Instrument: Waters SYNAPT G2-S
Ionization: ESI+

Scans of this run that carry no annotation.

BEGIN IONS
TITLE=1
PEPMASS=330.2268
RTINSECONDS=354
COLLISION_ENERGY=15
104.063 47
105.070 87
109.102 38
116.058 40
121.067 37
128.062 66
131.085 45
135.082 41
140.997 41
142.079 34
143.085 43
145.102 70
147.074 54
151.076 49
157.103 39
165.070 61
169.101 37
171.117 100
172.120 39
181.104 37
183.120 74
187.079 33
192.095 36
193.031 44
195.079 34
205.100 37
206.108 39
209.096 50
209.874 46
220.081 36
223.111 32
229.958 43
234.104 43
237.125 32
279.080 32
315.152 44
END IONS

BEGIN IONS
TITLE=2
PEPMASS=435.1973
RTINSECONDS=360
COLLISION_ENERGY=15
117.070 100
136.038 40
155.073 64
159.080 60
160.044 40
162.054 52
175.007 39
175.040 43
204.067 43
216.099 40
226.062 43
229.057 100
235.057 41
241.076 72
243.065 71
251.087 40
259.136 40
259.167 64
259.741 44
260.090 41
261.114 75
263.033 65
263.080 40
265.063 47
295.124 45
309.095 43
311.138 61
313.128 53
335.835 44
337.229 43
351.265 52
353.001 48
355.128 41
373.185 56
378.162 47
435.192 55
END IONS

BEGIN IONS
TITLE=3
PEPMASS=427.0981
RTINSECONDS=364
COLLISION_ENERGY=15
105.071 27
117.958 40
119.086 24
135.078 27
159.118 25
161.098 56
167.090 25
171.116 48
186.094 28
205.114 28
205.136 46
206.189 36
207.104 23
215.038 25
223.084 23
225.106 23
235.101 60
236.106 23
251.125 32
253.110 39
253.133 23
253.179 34
255.151 100
255.158 59
270.221 25
291.211 29
299.124 23
322.831 23
329.906 32
337.976 35
340.225 25
356.294 39
370.115 32
387.219 31
388.216 29
389.229 43
END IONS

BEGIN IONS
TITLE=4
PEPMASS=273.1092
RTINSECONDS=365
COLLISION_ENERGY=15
109.981 55
110.046 54
116.051 62
125.072 77
129.066 72
131.049 45
133.100 43
145.058 57
147.984 41
149.100 68
151.076 42
155.076 62
156.994 61
157.102 46
160.050 43
161.041 42
163.077 94
165.034 41
174.011 81
176.090 68
181.102 100
184.071 58
186.014 71
186.056 43
187.227 48
191.089 42
192.094 59
195.098 48
197.984 54
202.071 59
203.070 78
217.101 59
231.036 42
231.109 57
245.082 46
271.092 43
END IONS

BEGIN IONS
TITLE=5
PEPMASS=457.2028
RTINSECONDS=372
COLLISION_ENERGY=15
120.089 6
130.010 10
151.103 5
166.087 4
168.912 4
203.071 4
208.086 4
211.149 4
217.900 4
264.102 4
265.115 8
281.030 5
281.173 100
281.202 5
281.209 11
282.177 27
283.093 5
283.130 15
283.147 4
283.187 4
285.144 6
285.200 4
303.135 7
311.385 4
323.256 5
339.163 4
353.954 4
361.124 4
361.209 5
365.983 5
375.186 6
379.182 4
397.060 7
439.188 4
444.175 4
457.205 10
END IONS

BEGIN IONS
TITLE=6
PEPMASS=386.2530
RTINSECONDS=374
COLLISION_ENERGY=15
114.047 45
115.056 41
118.065 33
120.044 31
133.101 72
135.011 100
136.083 49
139.819 40
147.118 43
150.023 36
170.076 37
170.102 45
190.935 39
191.114 32
197.045 55
222.132 44
222.895 51
224.050 36
225.092 51
233.067 33
235.006 33
257.053 75
268.117 59
291.140 39
297.006 41
299.066 33
302.066 32
303.211 48
329.023 47
341.098 36
345.206 40
345.815 67
347.113 45
350.223 41
367.184 35
372.286 32
END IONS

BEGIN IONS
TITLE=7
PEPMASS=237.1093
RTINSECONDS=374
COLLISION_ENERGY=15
106.075 22
107.049 43
130.065 76
132.905 54
133.064 25
135.014 21
142.079 22
147.068 21
150.066 36
151.919 58
156.894 30
157.073 27
157.080 21
158.081 100
158.086 63
159.009 22
159.087 46
165.072 42
167.081 26
167.206 40
171.032 28
172.101 30
172.109 24
174.089 25
177.092 67
177.122 22
179.083 38
183.120 34
188.013 38
195.080 22
204.088 24
208.039 23
217.017 29
220.081 27
220.142 23
223.123 24
END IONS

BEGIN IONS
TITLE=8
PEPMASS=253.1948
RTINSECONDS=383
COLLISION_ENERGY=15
108.043 44
129.069 70
131.087 72
135.009 46
136.930 49
138.072 49
139.001 49
141.072 46
143.072 42
145.103 51
149.985 56
156.094 98
157.102 59
159.116 93
161.059 51
162.035 47
165.068 43
166.075 81
170.093 75
171.117 93
173.094 51
173.131 56
179.082 89
181.104 68
181.136 61
191.071 56
192.102 47
193.052 56
194.044 63
199.060 84
199.144 44
212.115 56
232.113 42
240.093 61
241.118 53
253.198 100
END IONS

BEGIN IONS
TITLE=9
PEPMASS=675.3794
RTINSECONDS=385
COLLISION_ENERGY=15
101.108 2
174.015 3
179.102 3
180.104 2
181.051 2
186.078 3
204.086 2
226.070 2
244.080 2
254.194 2
260.853 2
275.200 2
296.697 3
303.131 2
369.199 2
392.167 3
395.058 3
425.135 2
442.748 3
463.277 2
472.294 2
494.096 2
496.270 3
501.320 2
535.169 3
539.314 2
544.875 2
553.182 2
555.322 2
561.224 2
561.337 2
586.807 2
600.347 6
645.256 2
653.752 2
675.381 100
END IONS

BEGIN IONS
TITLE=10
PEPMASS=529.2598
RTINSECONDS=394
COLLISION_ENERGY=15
113.023 19
156.987 21
199.020 34
220.032 16
221.082 25
251.035 16
263.098 14
267.086 17
271.103 15
306.244 16
309.143 22
312.193 15
317.113 20
351.215 29
353.132 37
353.168 40
353.223 43
354.179 18
354.274 27
355.189 100
355.223 19
355.229 19
355.279 40
356.178 15
357.206 20
357.235 22
366.142 15
394.361 30
397.211 15
404.180 20
417.290 15
445.218 15
445.230 24
489.241 22
521.438 26
529.266 20
END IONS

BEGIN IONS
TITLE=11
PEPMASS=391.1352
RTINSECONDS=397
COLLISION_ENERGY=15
135.081 43
138.982 100
152.984 49
153.064 42
159.021 43
161.135 45
165.078 61
171.077 42
171.114 42
180.092 37
182.021 39
185.095 99
188.072 58
192.949 41
204.052 38
213.165 49
214.145 37
215.116 78
217.084 41
217.159 43
223.071 64
225.056 46
227.073 54
232.831 87
243.147 39
252.103 43
261.067 38
265.065 37
267.120 51
279.123 51
295.149 67
312.088 39
315.349 79
317.149 49
355.255 61
355.271 57
END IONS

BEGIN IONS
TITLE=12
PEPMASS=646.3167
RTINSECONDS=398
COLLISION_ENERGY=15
159.113 13
180.101 13
180.107 18
194.992 19
207.105 12
231.060 11
239.177 10
277.144 10
279.053 19
284.922 10
298.138 14
306.998 15
321.135 12
339.186 11
345.657 15
355.260 15
397.036 10
397.203 11
415.329 12
432.286 10
464.213 10
470.284 31
470.293 33
471.240 12
471.291 23
471.307 100
472.234 10
480.227 14
514.715 11
550.242 20
552.552 11
604.664 11
607.308 20
617.996 20
630.327 11
646.307 12
END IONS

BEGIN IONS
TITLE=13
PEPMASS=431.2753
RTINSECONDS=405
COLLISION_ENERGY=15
126.969 4
131.971 2
147.110 3
151.074 2
154.967 2
158.083 2
158.106 2
170.937 2
171.118 2
174.032 7
185.133 2
193.949 3
197.070 2
210.149 2
219.102 2
225.112 2
241.106 2
253.193 2
254.145 3
255.099 2
258.183 2
259.170 2
284.064 3
293.221 2
333.672 2
335.366 4
337.401 2
362.134 2
368.157 4
375.828 2
376.132 2
391.191 5
391.198 2
393.206 14
411.217 3
431.277 100
END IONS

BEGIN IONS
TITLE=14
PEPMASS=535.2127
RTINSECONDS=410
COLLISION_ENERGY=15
119.084 5
142.023 3
151.074 5
151.079 7
163.002 4
171.115 7
175.149 7
195.072 4
217.032 5
219.966 5
275.123 3
305.242 5
315.988 3
316.983 4
333.004 7
334.997 6
341.210 4
343.157 4
343.229 7
358.206 3
359.155 4
359.174 6
359.186 10
359.219 7
359.256 100
360.165 4
360.223 11
360.259 20
361.171 7
361.237 14
362.230 3
363.251 5
420.923 4
445.265 3
519.323 3
535.212 15
END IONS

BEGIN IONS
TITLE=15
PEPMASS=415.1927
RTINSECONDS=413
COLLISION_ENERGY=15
125.089 3
239.162 100
240.165 12
415.193 26
END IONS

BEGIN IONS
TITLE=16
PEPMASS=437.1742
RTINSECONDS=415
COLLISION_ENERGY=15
114.010 11
137.018 6
147.015 6
165.095 7
173.089 30
175.074 5
191.071 16
193.058 9
206.124 6
207.120 6
209.084 6
209.115 6
214.981 6
224.109 5
253.195 8
261.148 6
262.117 6
263.096 21
263.154 6
263.162 6
264.103 6
265.176 44
297.213 7
308.094 8
315.152 6
331.106 5
331.116 8
339.255 7
341.767 5
344.074 6
349.116 25
349.124 100
350.133 8
357.204 10
398.168 7
437.173 51
END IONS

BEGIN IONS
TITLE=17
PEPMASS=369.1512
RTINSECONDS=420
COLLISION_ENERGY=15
113.979 100
118.063 44
127.057 34
135.116 26
147.047 30
153.068 32
163.069 66
163.114 48
165.089 25
171.112 38
181.155 26
183.119 74
184.119 23
199.021 38
199.086 26
202.082 26
216.953 34
217.123 27
221.135 29
223.119 71
227.144 26
235.095 57
239.166 30
239.178 45
253.137 30
260.092 23
269.042 45
279.210 29
287.132 34
295.186 40
313.218 29
320.091 45
329.172 29
329.249 25
352.310 34
353.102 26
END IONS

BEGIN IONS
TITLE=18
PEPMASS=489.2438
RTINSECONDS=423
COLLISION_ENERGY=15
125.835 33
126.970 47
157.098 28
175.149 40
181.008 26
187.143 57
190.168 27
238.176 25
256.100 28
273.221 26
294.181 25
299.178 25
313.143 66
315.187 48
317.179 25
328.162 33
367.737 50
368.086 26
373.101 46
379.195 25
387.127 31
393.232 29
404.119 33
409.076 45
409.135 55
426.292 47
427.153 26
443.192 27
445.237 47
447.305 32
450.160 100
451.248 31
452.167 33
471.200 51
474.093 40
489.251 37
END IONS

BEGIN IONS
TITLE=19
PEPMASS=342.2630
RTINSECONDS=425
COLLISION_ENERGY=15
109.104 37
117.069 100
121.063 47
127.112 48
135.012 37
141.064 37
141.871 67
143.089 77
144.102 68
152.998 95
155.087 37
158.995 47
161.131 75
163.148 80
173.107 53
178.173 43
181.156 62
192.040 52
195.114 38
205.155 50
213.166 40
213.803 43
219.069 65
240.238 70
244.093 38
253.101 73
257.148 42
270.092 57
279.111 47
283.190 47
294.062 45
298.833 43
301.076 57
303.131 38
307.243 43
342.260 68
END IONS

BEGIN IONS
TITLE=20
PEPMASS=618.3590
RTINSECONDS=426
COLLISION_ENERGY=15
110.975 15
144.083 15
149.095 16
153.025 26
189.167 13
215.091 21
217.030 17
245.087 18
273.340 29
278.771 14
326.305 14
326.362 11
361.706 11
383.934 11
413.287 12
415.220 21
422.172 13
427.102 17
441.226 12
441.292 19
443.236 51
443.247 14
444.238 39
445.329 23
457.866 21
467.127 14
494.277 47
496.293 13
519.184 17
522.745 15
528.104 18
581.262 16
582.253 12
590.217 13
603.111 16
618.354 100
END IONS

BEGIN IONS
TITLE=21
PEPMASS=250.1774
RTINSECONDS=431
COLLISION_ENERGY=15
120.995 26
141.068 32
145.098 46
147.079 33
148.036 20
148.077 35
149.028 25
149.079 24
149.907 100
149.913 22
150.915 27
153.056 20
153.071 31
157.102 32
161.027 29
162.019 20
167.921 20
192.094 42
193.050 25
196.122 60
206.105 31
209.083 35
209.131 31
223.099 37
234.086 20
END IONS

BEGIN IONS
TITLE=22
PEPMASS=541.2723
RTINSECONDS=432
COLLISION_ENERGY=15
120.985 44
142.939 30
165.089 82
171.117 23
190.087 28
231.144 40
231.921 38
237.078 26
265.099 34
270.081 35
279.077 23
288.068 31
290.982 31
291.159 27
359.295 33
363.254 38
365.208 23
365.262 45
365.272 64
366.234 40
366.795 41
367.280 100
368.326 39
369.188 25
375.197 27
403.211 43
417.014 29
421.733 27
452.290 25
483.221 33
486.241 28
487.194 43
500.235 30
500.817 25
504.208 36
530.246 38
END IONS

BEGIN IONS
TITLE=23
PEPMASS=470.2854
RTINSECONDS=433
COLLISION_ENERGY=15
147.115 4
167.039 3
184.979 3
201.167 3
225.163 6
240.052 4
256.052 4
272.201 6
277.148 13
286.123 3
290.177 4
293.206 3
295.220 12
296.228 3
297.145 3
298.150 4
301.116 7
328.979 4
341.678 4
342.039 4
355.927 4
370.057 4
383.186 3
383.200 3
396.078 3
396.255 3
404.962 5
406.746 5
431.005 3
431.468 3
432.030 4
438.904 4
439.399 4
452.051 6
454.282 3
470.282 100
END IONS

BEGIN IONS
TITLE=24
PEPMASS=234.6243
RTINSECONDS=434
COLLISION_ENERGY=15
109.008 55
122.978 66
133.101 88
135.082 54
136.119 46
149.024 37
160.129 56
169.032 44
174.931 49
192.103 90
193.101 46
193.123 39
194.141 68
195.139 100
197.130 37
218.125 63
END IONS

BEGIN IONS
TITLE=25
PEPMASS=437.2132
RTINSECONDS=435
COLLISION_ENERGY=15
104.998 24
109.104 56
113.093 56
121.100 48
123.055 25
135.112 29
140.115 71
142.942 38
149.095 38
158.928 24
168.081 24
168.874 33
170.073 44
178.007 25
179.016 35
184.045 36
184.892 36
191.018 35
191.042 24
196.953 24
205.020 54
209.223 35
241.880 36
248.096 29
263.116 100
265.144 41
279.230 46
301.834 36
308.122 32
311.115 32
317.175 29
321.220 41
380.111 36
380.252 41
392.468 30
437.216 47
END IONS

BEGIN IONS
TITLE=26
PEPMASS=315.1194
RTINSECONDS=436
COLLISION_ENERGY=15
103.054 48
110.952 42
119.889 38
124.057 30
125.057 29
129.897 32
134.995 41
140.144 34
141.134 32
156.888 36
158.080 37
160.074 53
162.203 35
163.842 100
165.058 49
171.146 30
174.200 73
174.961 33
175.007 33
185.984 59
190.799 44
202.963 43
215.190 34
220.862 40
233.137 40
245.779 43
249.958 34
257.904 46
260.834 30
262.875 34
272.107 53
275.807 54
279.234 33
280.184 40
284.818 34
315.116 87
END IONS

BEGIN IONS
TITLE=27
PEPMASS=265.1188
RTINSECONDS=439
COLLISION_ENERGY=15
106.064 37
129.071 30
135.079 86
140.885 39
144.045 37
144.105 31
153.063 35
156.894 41
165.054 47
173.068 29
177.034 100
179.085 31
184.027 29
187.005 39
221.104 31
255.116 43
259.804 31
END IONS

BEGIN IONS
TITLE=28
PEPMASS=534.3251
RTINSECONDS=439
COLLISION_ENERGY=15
147.119 62
165.023 100
177.163 44
181.102 52
186.140 41
218.032 45
248.957 36
268.829 38
279.088 41
281.045 34
283.241 30
294.090 44
307.082 38
318.851 31
322.828 84
333.167 70
341.092 45
341.205 36
357.194 47
357.280 47
359.156 59
359.166 36
359.221 48
361.199 52
362.888 45
408.940 42
415.877 47
436.252 45
449.780 45
451.251 38
453.263 45
456.223 62
471.194 48
492.217 33
497.224 44
534.332 45
END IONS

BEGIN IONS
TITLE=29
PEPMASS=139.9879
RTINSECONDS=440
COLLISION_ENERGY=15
100.959 95
116.063 100
END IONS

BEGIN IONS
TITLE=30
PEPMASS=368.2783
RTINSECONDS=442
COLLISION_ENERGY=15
111.064 16
114.984 31
119.084 28
123.984 19
144.103 27
147.082 19
152.984 17
154.999 17
161.132 25
162.038 18
172.016 26
175.150 18
184.129 17
196.107 19
216.050 14
221.134 16
238.061 15
240.103 24
243.129 22
245.237 20
247.131 13
259.104 34
282.913 18
283.117 23
287.849 19
288.061 15
293.191 14
296.016 83
305.869 14
317.769 16
325.160 25
327.083 22
327.107 23
336.113 17
359.278 21
368.274 100
END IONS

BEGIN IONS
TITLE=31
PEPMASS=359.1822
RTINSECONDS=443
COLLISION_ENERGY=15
134.145 43
138.069 34
145.101 19
147.011 33
148.081 29
155.082 20
157.104 23
183.815 44
185.137 35
194.109 20
195.051 18
202.128 20
207.137 19
208.948 60
224.146 18
231.086 40
272.116 18
273.134 21
277.114 24
281.124 19
294.106 34
313.136 30
333.177 51
341.176 19
359.181 100
END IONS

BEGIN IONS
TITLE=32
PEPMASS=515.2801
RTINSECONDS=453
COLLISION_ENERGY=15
142.941 7
143.031 6
145.056 7
166.031 6
181.102 4
217.868 4
239.080 9
288.068 8
291.148 5
305.751 8
309.185 6
316.684 4
339.250 100
340.249 11
341.258 8
367.810 8
379.153 4
391.474 4
392.274 8
395.799 6
397.268 4
398.765 10
402.144 4
405.914 6
420.740 4
432.781 5
441.518 4
445.153 5
466.249 11
475.225 4
490.780 4
496.735 7
503.497 4
513.580 5
515.274 9
515.288 9
END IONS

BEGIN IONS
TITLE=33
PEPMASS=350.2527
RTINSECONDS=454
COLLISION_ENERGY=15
115.094 44
116.059 42
133.050 32
133.069 23
140.001 23
146.108 23
154.940 26
161.057 26
171.115 19
174.101 31
175.077 40
179.068 37
188.097 20
190.044 21
192.078 31
199.152 23
200.839 23
203.133 19
209.117 30
218.814 19
219.105 32
256.854 23
264.074 23
264.090 30
269.109 41
272.047 19
276.869 30
298.191 19
299.160 26
312.173 78
313.092 20
315.103 100
325.816 22
331.179 22
END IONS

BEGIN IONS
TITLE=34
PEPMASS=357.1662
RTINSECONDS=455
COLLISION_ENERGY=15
102.971 49
110.976 36
133.101 47
148.112 53
158.923 81
168.081 36
178.071 40
185.014 34
208.121 55
220.200 51
234.075 64
240.027 72
243.972 34
251.177 53
253.075 49
259.136 51
263.098 43
278.150 64
281.873 100
290.119 68
309.104 68
333.126 43
341.173 45
END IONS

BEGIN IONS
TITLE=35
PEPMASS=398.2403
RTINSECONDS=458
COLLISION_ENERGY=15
398.240 100
END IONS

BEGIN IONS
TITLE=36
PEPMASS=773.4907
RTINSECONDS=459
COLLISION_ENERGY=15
148.843 55
171.136 47
184.076 40
266.159 53
274.151 43
311.836 40
326.337 60
333.187 40
381.158 55
398.239 98
398.248 52
399.242 83
407.455 64
437.158 79
437.747 53
466.922 55
475.689 57
492.198 96
497.312 43
500.746 47
529.735 51
557.744 51
559.148 100
572.730 45
600.312 51
604.605 57
612.248 89
624.999 62
641.927 49
643.731 57
646.593 47
662.672 62
668.197 68
696.052 70
732.284 49
739.630 62
END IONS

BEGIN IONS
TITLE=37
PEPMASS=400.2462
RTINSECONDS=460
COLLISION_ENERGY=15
126.059 95
129.068 100
135.115 77
150.953 53
153.068 91
196.012 46
208.142 47
208.229 35
217.196 100
230.098 37
237.997 81
253.127 40
261.184 49
263.127 53
282.986 63
284.833 33
285.187 40
300.841 40
319.083 33
341.137 35
355.233 67
381.291 81
384.245 93
400.249 37
END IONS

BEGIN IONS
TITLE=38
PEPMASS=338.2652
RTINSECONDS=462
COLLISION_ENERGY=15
114.915 27
148.007 25
153.071 25
155.144 45
160.113 62
194.900 27
209.135 27
215.096 35
224.936 31
225.164 25
234.298 33
241.096 51
263.187 45
264.204 69
277.954 36
282.233 27
292.907 51
298.926 53
299.162 27
301.076 100
307.374 47
309.078 29
329.093 25
338.266 40
END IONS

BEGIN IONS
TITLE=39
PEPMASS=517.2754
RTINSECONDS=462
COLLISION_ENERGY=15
173.134 9
186.012 14
208.035 13
211.061 14
217.028 17
220.076 12
237.105 24
244.885 19
258.303 12
311.032 9
313.806 15
314.841 10
316.796 10
325.177 18
325.859 15
326.021 12
335.157 19
339.081 17
341.242 100
341.254 15
343.233 16
343.837 9
344.223 9
345.235 17
367.220 9
380.191 12
382.807 9
385.181 31
386.181 20
387.305 9
389.034 17
410.689 27
412.740 14
451.164 15
463.199 10
464.213 9
END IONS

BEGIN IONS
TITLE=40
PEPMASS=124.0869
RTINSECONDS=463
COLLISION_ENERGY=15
105.680 100
124.086 93
END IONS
